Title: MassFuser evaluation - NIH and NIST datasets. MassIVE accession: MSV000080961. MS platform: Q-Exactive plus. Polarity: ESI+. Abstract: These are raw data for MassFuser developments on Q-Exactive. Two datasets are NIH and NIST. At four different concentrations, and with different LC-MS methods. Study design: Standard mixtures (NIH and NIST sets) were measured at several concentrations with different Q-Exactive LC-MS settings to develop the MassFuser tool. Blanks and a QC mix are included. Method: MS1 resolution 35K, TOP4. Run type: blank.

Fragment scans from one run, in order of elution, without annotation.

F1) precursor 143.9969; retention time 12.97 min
Peak m/z & norm. int. \\
56.965 & 9 \\
59.061 & 5 \\
62.930 & 9 \\
70.013 & 17 \\
79.018 & 100 \\
84.960 & 44 \\
85.040 & 17 \\
88.023 & 49 \\
102.970 & 9 \\
103.956 & 7 \\
116.972 & 12 \\
121.966 & 65 \\
122.019 & 15 \\

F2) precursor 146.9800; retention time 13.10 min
Peak m/z & norm. int. \\
64.928 & 16 \\
84.960 & 5 \\
105.954 & 10 \\
118.967 & 5 \\
123.964 & 100 \\
124.015 & 20 \\
146.980 & 4 \\

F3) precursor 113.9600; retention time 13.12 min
Peak m/z & norm. int. \\
55.935 & 4 \\
62.024 & 4 \\
71.029 & 100 \\
71.930 & 5 \\
72.937 & 19 \\
80.035 & 21 \\
90.001 & 23 \\
90.948 & 10 \\
91.001 & 22 \\
96.081 & 5 \\
99.006 & 12 \\
100.006 & 9 \\

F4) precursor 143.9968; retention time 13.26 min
Peak m/z & norm. int. \\
56.965 & 10 \\
59.061 & 6 \\
62.929 & 10 \\
70.013 & 21 \\
79.018 & 100 \\
84.960 & 43 \\
85.040 & 18 \\
88.023 & 47 \\
102.970 & 9 \\
103.956 & 7 \\
116.972 & 14 \\
121.966 & 74 \\
122.019 & 12 \\

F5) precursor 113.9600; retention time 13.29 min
Peak m/z & norm. int. \\
55.935 & 7 \\
62.024 & 6 \\
71.029 & 100 \\
71.930 & 6 \\
72.937 & 23 \\
79.054 & 4 \\
80.035 & 19 \\
90.001 & 26 \\
90.948 & 9 \\
91.001 & 25 \\
99.006 & 15 \\
100.006 & 8 \\
100.024 & 4 \\

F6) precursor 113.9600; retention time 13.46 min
Peak m/z & norm. int. \\
55.935 & 5 \\
62.024 & 4 \\
71.029 & 100 \\
71.930 & 6 \\
72.937 & 25 \\
80.035 & 24 \\
90.001 & 24 \\
90.948 & 11 \\
91.001 & 24 \\
99.006 & 16 \\
100.006 & 8 \\

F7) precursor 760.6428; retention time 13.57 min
Peak m/z & norm. int. \\
86.097 & 11 \\
125.000 & 4 \\
184.073 & 100 \\
185.077 & 15 \\

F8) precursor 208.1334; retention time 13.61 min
Peak m/z & norm. int. \\
84.960 & 100 \\
102.970 & 18 \\
115.964 & 4 \\
120.981 & 6 \\
125.986 & 20 \\
143.997 & 41 \\
149.060 & 7 \\
150.066 & 6 \\
203.938 & 5 \\
208.133 & 6 \\

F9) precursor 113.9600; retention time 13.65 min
Peak m/z & norm. int. \\
55.935 & 5 \\
71.029 & 100 \\
71.930 & 7 \\
72.937 & 20 \\
80.035 & 23 \\
90.001 & 28 \\
90.948 & 9 \\
91.001 & 26 \\
96.081 & 5 \\
99.006 & 17 \\
100.006 & 9 \\
100.024 & 5 \\

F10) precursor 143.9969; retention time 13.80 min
Peak m/z & norm. int. \\
56.965 & 9 \\
59.061 & 5 \\
62.929 & 8 \\
70.013 & 17 \\
79.018 & 100 \\
84.960 & 29 \\
85.040 & 15 \\
88.023 & 48 \\
102.970 & 6 \\
103.956 & 6 \\
116.972 & 9 \\
121.966 & 57 \\
122.019 & 8 \\

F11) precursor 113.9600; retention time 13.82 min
Peak m/z & norm. int. \\
55.935 & 5 \\
62.024 & 4 \\
71.029 & 100 \\
71.930 & 6 \\
72.937 & 25 \\
80.035 & 20 \\
90.001 & 25 \\
90.948 & 7 \\
91.001 & 29 \\
99.006 & 16 \\
100.006 & 9 \\

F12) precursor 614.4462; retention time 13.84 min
Peak m/z & norm. int. \\
57.070 & 25 \\
58.014 & 5 \\
59.050 & 6 \\
67.031 & 5 \\
71.086 & 24 \\
73.029 & 100 \\
85.101 & 9 \\
87.044 & 6 \\
89.060 & 69 \\
97.101 & 7 \\
133.086 & 57 \\
227.201 & 10 \\
364.986 & 6 \\
521.404 & 6 \\
534.296 & 6 \\
582.785 & 6 \\

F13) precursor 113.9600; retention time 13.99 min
Peak m/z & norm. int. \\
55.935 & 5 \\
71.029 & 100 \\
71.930 & 5 \\
72.937 & 19 \\
80.035 & 16 \\
90.001 & 23 \\
90.948 & 7 \\
91.001 & 21 \\
99.006 & 13 \\
100.006 & 10 \\

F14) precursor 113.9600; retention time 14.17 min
Peak m/z & norm. int. \\
55.935 & 4 \\
71.029 & 100 \\
71.930 & 5 \\
72.081 & 4 \\
72.937 & 21 \\
80.035 & 24 \\
90.001 & 31 \\
90.948 & 9 \\
91.001 & 28 \\
96.081 & 4 \\
99.006 & 19 \\
100.006 & 12 \\

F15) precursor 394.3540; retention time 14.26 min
Peak m/z & norm. int. \\
57.070 & 38 \\
71.086 & 23 \\
72.059 & 5 \\
73.028 & 6 \\
85.101 & 10 \\
88.997 & 5 \\
89.060 & 91 \\
133.086 & 61 \\
135.155 & 6 \\
177.112 & 8 \\
184.074 & 35 \\
185.078 & 7 \\
195.123 & 100 \\
206.939 & 6 \\

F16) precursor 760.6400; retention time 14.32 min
Peak m/z & norm. int. \\
86.097 & 10 \\
125.000 & 5 \\
184.073 & 100 \\
185.077 & 14 \\

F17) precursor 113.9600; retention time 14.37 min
Peak m/z & norm. int. \\
55.935 & 5 \\
59.061 & 4 \\
62.024 & 5 \\
71.029 & 100 \\
71.929 & 6 \\
72.937 & 21 \\
73.076 & 7 \\
80.035 & 22 \\
90.001 & 35 \\
90.948 & 10 \\
91.001 & 27 \\
92.000 & 4 \\
99.006 & 16 \\
100.006 & 11 \\

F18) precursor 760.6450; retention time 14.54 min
Peak m/z & norm. int. \\
86.097 & 11 \\
125.000 & 5 \\
184.073 & 100 \\
185.077 & 14 \\

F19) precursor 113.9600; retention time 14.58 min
Peak m/z & norm. int. \\
62.024 & 4 \\
71.029 & 100 \\
71.930 & 6 \\
72.937 & 21 \\
80.035 & 21 \\
90.001 & 34 \\
90.948 & 9 \\
91.001 & 23 \\
99.006 & 16 \\
100.006 & 9 \\
100.024 & 4 \\

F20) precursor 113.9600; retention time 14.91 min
Peak m/z & norm. int. \\
59.061 & 5 \\
71.029 & 100 \\
71.930 & 5 \\
72.081 & 4 \\
72.937 & 14 \\
73.076 & 5 \\
80.035 & 18 \\
90.001 & 28 \\
90.948 & 7 \\
91.001 & 26 \\
99.006 & 17 \\
100.006 & 14 \\
100.024 & 4 \\

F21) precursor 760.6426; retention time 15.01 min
Peak m/z & norm. int. \\
86.097 & 10 \\
125.000 & 5 \\
184.073 & 100 \\
185.077 & 13 \\

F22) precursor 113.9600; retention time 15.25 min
Peak m/z & norm. int. \\
59.061 & 4 \\
62.024 & 6 \\
71.029 & 100 \\
71.930 & 5 \\
72.937 & 15 \\
73.076 & 4 \\
80.035 & 18 \\
90.001 & 33 \\
90.948 & 7 \\
91.001 & 28 \\
99.006 & 15 \\
100.006 & 10 \\

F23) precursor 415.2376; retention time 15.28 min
Peak m/z & norm. int. \\
119.086 & 100 \\
295.195 & 9 \\
313.205 & 58 \\
331.216 & 22 \\
369.234 & 9 \\
415.236 & 4 \\

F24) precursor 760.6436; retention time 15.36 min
Peak m/z & norm. int. \\
86.097 & 11 \\
125.000 & 5 \\
184.074 & 100 \\
185.077 & 14 \\

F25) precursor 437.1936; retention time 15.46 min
Peak m/z & norm. int. \\
52.894 & 2 \\
86.097 & 7 \\
89.060 & 3 \\
171.845 & 4 \\
184.074 & 5 \\
264.829 & 3 \\
309.070 & 4 \\
326.777 & 4 \\
367.195 & 13 \\
437.194 & 100 \\

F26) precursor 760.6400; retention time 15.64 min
Peak m/z & norm. int. \\
86.097 & 11 \\
125.000 & 5 \\
184.074 & 100 \\
185.077 & 15 \\

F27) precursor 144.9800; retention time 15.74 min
Peak m/z & norm. int. \\
62.930 & 17 \\
84.960 & 7 \\
85.040 & 10 \\
103.956 & 9 \\
116.972 & 5 \\
121.966 & 100 \\
144.982 & 4 \\

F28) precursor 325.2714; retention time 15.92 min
Peak m/z & norm. int. \\
80.112 & 5 \\
85.057 & 6 \\
91.004 & 6 \\
233.899 & 8 \\
298.236 & 7 \\
325.271 & 100 \\

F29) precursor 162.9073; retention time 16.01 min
Peak m/z & norm. int. \\
58.066 & 16 \\
84.960 & 83 \\
101.875 & 18 \\
105.034 & 62 \\
113.964 & 23 \\
116.966 & 19 \\
121.016 & 75 \\
128.978 & 19 \\
139.027 & 100 \\
139.982 & 97 \\

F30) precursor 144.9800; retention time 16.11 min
Peak m/z & norm. int. \\
62.930 & 15 \\
84.960 & 6 \\
85.040 & 9 \\
103.956 & 10 \\
116.972 & 4 \\
121.966 & 100 \\

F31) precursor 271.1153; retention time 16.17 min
Peak m/z & norm. int. \\
51.947 & 5 \\
71.086 & 7 \\
82.964 & 6 \\
209.141 & 7 \\
230.090 & 7 \\
230.142 & 7 \\
271.115 & 100 \\

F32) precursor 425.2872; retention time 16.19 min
Peak m/z & norm. int. \\
67.904 & 4 \\
86.097 & 9 \\
90.977 & 33 \\
115.962 & 4 \\
158.964 & 10 \\
220.935 & 19 \\
287.693 & 5 \\
288.920 & 6 \\
371.226 & 6 \\
397.469 & 5 \\
425.292 & 100 \\

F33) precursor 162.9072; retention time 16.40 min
Peak m/z & norm. int. \\
55.929 & 13 \\
84.960 & 31 \\
105.034 & 100 \\
121.016 & 85 \\
131.975 & 17 \\
139.027 & 71 \\
139.982 & 34 \\
146.096 & 23 \\

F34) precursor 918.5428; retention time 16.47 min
Peak m/z & norm. int. \\
53.054 & 5 \\
86.097 & 42 \\
146.982 & 100 \\
254.740 & 8 \\
260.970 & 9 \\
628.275 & 11 \\
655.628 & 8 \\

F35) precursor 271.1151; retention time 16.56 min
Peak m/z & norm. int. \\
72.879 & 6 \\
73.098 & 6 \\
271.115 & 100 \\

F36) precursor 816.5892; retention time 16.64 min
Peak m/z & norm. int. \\
57.071 & 4 \\
69.071 & 13 \\
83.086 & 7 \\
85.102 & 5 \\
86.097 & 31 \\
125.000 & 6 \\
146.982 & 35 \\
184.074 & 100 \\
185.078 & 7 \\

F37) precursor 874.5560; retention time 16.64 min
Peak m/z & norm. int. \\
86.097 & 57 \\
95.086 & 6 \\
146.982 & 100 \\
183.856 & 4 \\
184.074 & 5 \\
294.205 & 5 \\
414.896 & 4 \\
519.225 & 6 \\
623.502 & 16 \\

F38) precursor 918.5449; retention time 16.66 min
Peak m/z & norm. int. \\
81.070 & 8 \\
86.097 & 39 \\
95.086 & 10 \\
146.982 & 100 \\
599.500 & 11 \\

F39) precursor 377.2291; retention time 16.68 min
Peak m/z & norm. int. \\
57.070 & 100 \\
73.029 & 9 \\
89.060 & 5 \\
100.076 & 13 \\
156.139 & 71 \\

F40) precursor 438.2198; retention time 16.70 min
Peak m/z & norm. int. \\
55.935 & 26 \\
72.938 & 30 \\
89.060 & 21 \\
90.948 & 26 \\
113.964 & 51 \\
113.976 & 18 \\
129.971 & 8 \\
131.975 & 14 \\
131.987 & 10 \\
133.086 & 8 \\
141.959 & 100 \\
142.008 & 8 \\
151.977 & 10 \\
159.969 & 91 \\
201.994 & 9 \\
266.169 & 9 \\
310.159 & 44 \\
342.152 & 7 \\

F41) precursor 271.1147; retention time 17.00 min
Peak m/z & norm. int. \\
117.846 & 9 \\
184.948 & 8 \\
210.266 & 8 \\
230.140 & 9 \\
240.789 & 10 \\
271.116 & 100 \\

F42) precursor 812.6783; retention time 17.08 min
Peak m/z & norm. int. \\
86.097 & 12 \\
125.000 & 5 \\
184.074 & 100 \\
185.077 & 10 \\

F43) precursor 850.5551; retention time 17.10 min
Peak m/z & norm. int. \\
69.070 & 4 \\
81.070 & 4 \\
86.097 & 39 \\
146.982 & 100 \\
184.074 & 11 \\
599.502 & 5 \\
782.569 & 4 \\

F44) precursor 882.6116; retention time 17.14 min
Peak m/z & norm. int. \\
57.070 & 10 \\
67.055 & 13 \\
69.070 & 11 \\
71.086 & 14 \\
81.070 & 11 \\
83.085 & 13 \\
95.086 & 30 \\
97.101 & 14 \\
104.107 & 64 \\
109.101 & 10 \\
305.980 & 100 \\
306.979 & 9 \\
354.650 & 7 \\
391.112 & 7 \\
506.918 & 7 \\
605.551 & 58 \\
606.551 & 11 \\
831.585 & 8 \\

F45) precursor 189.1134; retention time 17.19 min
Peak m/z & norm. int. \\
73.029 & 26 \\
84.044 & 7 \\
107.060 & 8 \\
118.087 & 8 \\
118.949 & 22 \\
119.957 & 11 \\
120.965 & 38 \\
121.967 & 15 \\
121.974 & 53 \\
125.071 & 9 \\
136.960 & 7 \\
137.968 & 6 \\
148.087 & 11 \\
162.031 & 7 \\
164.040 & 6 \\
165.962 & 11 \\
172.087 & 9 \\
189.114 & 100 \\

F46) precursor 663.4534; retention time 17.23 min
Peak m/z & norm. int. \\
54.990 & 5 \\
57.071 & 29 \\
327.079 & 37 \\
383.143 & 38 \\
439.203 & 70 \\
440.208 & 15 \\
495.265 & 100 \\
496.271 & 10 \\
551.328 & 44 \\
607.390 & 28 \\

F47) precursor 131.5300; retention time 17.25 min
Peak m/z & norm. int. \\
87.004 & 5 \\
88.004 & 100 \\
89.002 & 24 \\
97.010 & 56 \\
98.007 & 14 \\
115.964 & 21 \\
117.960 & 5 \\

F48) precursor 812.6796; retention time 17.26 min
Peak m/z & norm. int. \\
86.097 & 10 \\
125.000 & 4 \\
184.074 & 100 \\
185.077 & 12 \\

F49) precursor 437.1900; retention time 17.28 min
Peak m/z & norm. int. \\
71.086 & 3 \\
73.029 & 9 \\
74.043 & 2 \\
89.060 & 10 \\
133.086 & 5 \\
195.123 & 16 \\
223.944 & 2 \\
286.699 & 2 \\
311.929 & 2 \\
353.299 & 2 \\
423.795 & 3 \\
437.194 & 100 \\

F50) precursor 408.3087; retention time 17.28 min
Peak m/z & norm. int. \\
57.070 & 9 \\
81.019 & 100 \\
86.097 & 9 \\
94.026 & 36 \\
122.058 & 5 \\
136.074 & 5 \\
150.089 & 11 \\
164.105 & 13 \\
178.120 & 9 \\
184.073 & 22 \\
192.136 & 5 \\
206.152 & 18 \\
221.176 & 21 \\
236.162 & 5 \\
248.163 & 6 \\
250.178 & 62 \\
266.172 & 15 \\

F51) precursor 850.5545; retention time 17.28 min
Peak m/z & norm. int. \\
86.097 & 46 \\
95.086 & 6 \\
146.982 & 100 \\
184.074 & 15 \\
599.508 & 5 \\
782.560 & 5 \\

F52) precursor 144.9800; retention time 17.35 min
Peak m/z & norm. int. \\
62.930 & 16 \\
85.040 & 8 \\
103.956 & 10 \\
121.966 & 100 \\
144.982 & 4 \\

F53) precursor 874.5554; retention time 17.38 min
Peak m/z & norm. int. \\
65.991 & 5 \\
65.995 & 5 \\
67.954 & 6 \\
77.040 & 5 \\
81.070 & 6 \\
86.097 & 72 \\
116.914 & 6 \\
146.982 & 100 \\
184.073 & 12 \\
596.224 & 7 \\
623.497 & 10 \\
761.113 & 7 \\

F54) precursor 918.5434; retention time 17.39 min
Peak m/z & norm. int. \\
71.086 & 4 \\
83.086 & 5 \\
86.097 & 44 \\
95.085 & 9 \\
146.982 & 100 \\
577.518 & 4 \\
599.506 & 9 \\
782.570 & 11 \\

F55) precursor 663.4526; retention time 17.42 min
Peak m/z & norm. int. \\
57.070 & 27 \\
66.889 & 4 \\
91.089 & 4 \\
192.046 & 6 \\
200.926 & 5 \\
259.004 & 5 \\
327.079 & 31 \\
383.141 & 52 \\
384.143 & 5 \\
439.205 & 74 \\
440.209 & 8 \\
495.267 & 100 \\
496.272 & 19 \\
551.327 & 44 \\
607.386 & 15 \\

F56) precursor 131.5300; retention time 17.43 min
Peak m/z & norm. int. \\
87.004 & 4 \\
88.004 & 100 \\
89.002 & 23 \\
97.010 & 54 \\
98.007 & 12 \\
115.964 & 22 \\
117.960 & 4 \\

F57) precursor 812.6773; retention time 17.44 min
Peak m/z & norm. int. \\
86.097 & 12 \\
125.000 & 5 \\
184.074 & 100 \\
185.077 & 12 \\

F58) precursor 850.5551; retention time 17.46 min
Peak m/z & norm. int. \\
57.070 & 4 \\
81.070 & 9 \\
86.097 & 53 \\
95.086 & 5 \\
146.982 & 100 \\
184.074 & 12 \\
599.504 & 10 \\

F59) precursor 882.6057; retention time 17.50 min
Peak m/z & norm. int. \\
57.070 & 30 \\
67.054 & 7 \\
69.070 & 7 \\
71.086 & 12 \\
81.070 & 13 \\
83.086 & 12 \\
85.101 & 7 \\
86.097 & 11 \\
95.086 & 30 \\
97.101 & 11 \\
104.107 & 69 \\
109.101 & 13 \\
121.102 & 7 \\
305.980 & 100 \\
306.982 & 8 \\
452.698 & 7 \\
521.588 & 8 \\
605.547 & 36 \\

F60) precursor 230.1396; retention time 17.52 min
Peak m/z & norm. int. \\
58.066 & 4 \\
94.926 & 3 \\
121.973 & 3 \\
148.087 & 13 \\
165.963 & 4 \\
189.113 & 17 \\
230.141 & 100 \\
